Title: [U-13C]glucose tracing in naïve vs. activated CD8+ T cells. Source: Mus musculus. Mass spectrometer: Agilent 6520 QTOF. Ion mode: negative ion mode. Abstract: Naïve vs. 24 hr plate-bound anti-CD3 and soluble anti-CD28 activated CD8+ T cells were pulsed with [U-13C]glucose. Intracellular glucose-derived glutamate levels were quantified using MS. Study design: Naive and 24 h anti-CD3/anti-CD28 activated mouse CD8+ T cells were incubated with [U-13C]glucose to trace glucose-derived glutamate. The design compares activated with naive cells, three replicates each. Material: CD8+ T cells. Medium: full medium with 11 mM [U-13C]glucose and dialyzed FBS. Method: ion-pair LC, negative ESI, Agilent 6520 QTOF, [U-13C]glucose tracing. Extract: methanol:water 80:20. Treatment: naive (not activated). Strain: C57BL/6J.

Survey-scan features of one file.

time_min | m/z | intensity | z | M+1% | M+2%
6.07 | 366.874 | 6.1e3 | - | - | -
6.07 | 626.797 | 4.8e3 | - | - | -
6.07 | 492.820 | 4.6e3 | - | - | -
6.07 | 490.822 | 4.6e3 | - | - | -
6.07 | 560.807 | 4.5e3 | - | - | -
6.07 | 686.753 | 4.5e3 | - | - | -
6.07 | 618.766 | 4.4e3 | - | - | -
6.07 | 558.809 | 4.0e3 | - | - | -
6.07 | 424.833 | 3.7e3 | - | - | -
6.07 | 500.852 | 8.2e3 | - | - | -
6.07 | 432.865 | 7.9e3 | - | - | -
6.07 | 502.849 | 5.5e3 | - | - | -
6.07 | 628.794 | 5.4e3 | - | - | -
6.07 | 696.782 | 5.2e3 | - | - | -
6.07 | 694.785 | 5.2e3 | - | - | -
6.07 | 434.862 | 5.0e3 | - | - | -
6.07 | 762.772 | 3.8e3 | 1 | 39 | 107
6.07 | 306.919 | 2.3e4 | 1 | 5 | 32
6.07 | 238.931 | 2.3e4 | - | - | -
6.07 | 568.839 | 8.9e3 | - | - | -
6.07 | 240.928 | 7.6e3 | - | - | -
6.07 | 636.827 | 7.3e3 | 1 | 12 | 73
6.07 | 570.837 | 5.5e3 | - | - | -
6.07 | 832.759 | 3.6e3 | 1 | 21 | 30
6.08 | 704.813 | 7.6e3 | 1 | 24 | 71
6.08 | 772.801 | 6.3e3 | 1 | 33 | 73
6.08 | 840.790 | 5.3e3 | 1 | 41 | 63
6.08 | 510.881 | 1.7e4 | 1 | 11 | -
6.08 | 442.894 | 1.6e4 | 1 | 8 | 39
6.08 | 374.906 | 1.5e4 | 1 | 7 | 37
6.08 | 908.777 | 3.9e3 | 1 | 46 | 71
6.09 | 648.853 | 5.2e3 | - | - | -
6.10 | 578.869 | 1.7e4 | 1 | 10 | 35
6.10 | 714.844 | 1.4e4 | 1 | 20 | 34
6.10 | 646.856 | 1.4e4 | - | - | -
6.10 | 782.831 | 1.3e4 | 1 | 25 | 30
6.10 | 918.806 | 7.5e3 | - | - | -
6.10 | 512.879 | 5.7e3 | 1 | 10 | -
6.10 | 850.819 | 9.8e3 | 1 | 33 | 36
6.12 | 986.794 | 5.6e3 | - | - | -
6.12 | 1054.781 | 4.0e3 | - | - | -
6.13 | 753.853 | 3.7e3 | - | - | -
6.13 | 889.829 | 4.6e3 | 1 | 53 | -
6.13 | 923.823 | 4.1e3 | 1 | 54 | -
6.14 | 821.841 | 4.6e3 | 1 | 48 | -
6.14 | 787.847 | 4.5e3 | - | - | -
6.14 | 957.816 | 4.1e3 | 1 | 52 | -
6.15 | 855.835 | 4.6e3 | - | - | -
6.16 | 248.053 | 3.9e3 | - | - | -
6.18 | 589.901 | 7.3e3 | - | - | -
6.19 | 826.855 | 1.1e4 | - | - | -
6.20 | 588.898 | 6.9e4 | - | - | -
6.20 | 656.885 | 4.7e4 | - | - | -
6.20 | 180.973 | 3.8e4 | - | - | -
6.20 | 249.963 | 5.1e3 | - | - | -
6.20 | 792.861 | 4.2e4 | - | - | -
6.21 | 520.911 | 7.2e4 | - | - | -
6.21 | 384.935 | 6.9e4 | - | - | -
6.21 | 657.888 | 5.8e3 | - | - | -
6.21 | 861.350 | 3.9e3 | 2 | 134 | -
6.21 | 724.873 | 4.3e4 | 1 | 13 | -
6.21 | 860.848 | 3.3e4 | 1 | 16 | -
6.21 | 894.843 | 1.0e4 | 1 | 20 | -
6.21 | 962.830 | 8.7e3 | 1 | 24 | -
6.21 | 1336.761 | 5.6e3 | 1 | 31 | -
6.21 | 895.345 | 3.6e3 | 2 | 57 | -
6.22 | 452.923 | 7.3e4 | - | - | -
6.22 | 1064.811 | 1.4e4 | - | - | -
6.22 | 1030.817 | 7.5e3 | - | - | -
6.22 | 1098.805 | 6.0e3 | 1 | 24 | -
6.22 | 928.836 | 2.5e4 | 1 | 17 | -
6.22 | 1268.774 | 7.6e3 | 1 | 25 | 9
6.23 | 996.823 | 1.8e4 | - | - | -
6.23 | 1200.786 | 9.3e3 | - | - | -
6.23 | 758.867 | 8.3e3 | - | - | -
6.23 | 1132.798 | 1.2e4 | - | - | -
6.23 | 793.864 | 6.0e3 | - | - | -
6.23 | 1166.793 | 5.1e3 | 1 | 27 | -
6.24 | 385.938 | 4.9e3 | - | - | -
6.24 | 1234.780 | 4.5e3 | - | - | -
6.24 | 1404.749 | 4.3e3 | - | - | -
6.24 | 827.358 | 3.8e3 | 1 | 20 | -
6.25 | 1302.768 | 4.0e3 | - | - | -
6.30 | 793.915 | 6.3e3 | - | - | -
6.30 | 929.888 | 5.8e3 | - | - | -
6.30 | 997.878 | 4.4e3 | - | - | -
6.30 | 657.943 | 7.7e3 | - | - | -
6.30 | 589.949 | 7.4e3 | - | - | -
6.30 | 725.929 | 6.8e3 | - | - | -
6.30 | 861.900 | 6.2e3 | - | - | -
6.30 | 453.989 | 5.8e3 | 1 | 20 | -
6.30 | 521.973 | 5.1e3 | - | - | -
6.30 | 1065.862 | 4.0e3 | 1 | 29 | -
6.31 | 966.001 | 1.1e4 | 1 | 23 | -
6.31 | 386.003 | 4.9e3 | - | - | -
6.31 | 1033.988 | 5.0e3 | 1 | 24 | -
6.35 | 1404.751 | 4.3e3 | - | - | -
6.36 | 793.863 | 6.7e3 | 1 | 34 | -
6.36 | 1098.808 | 5.8e3 | 1 | 27 | -
6.36 | 1166.795 | 4.9e3 | 1 | 35 | -
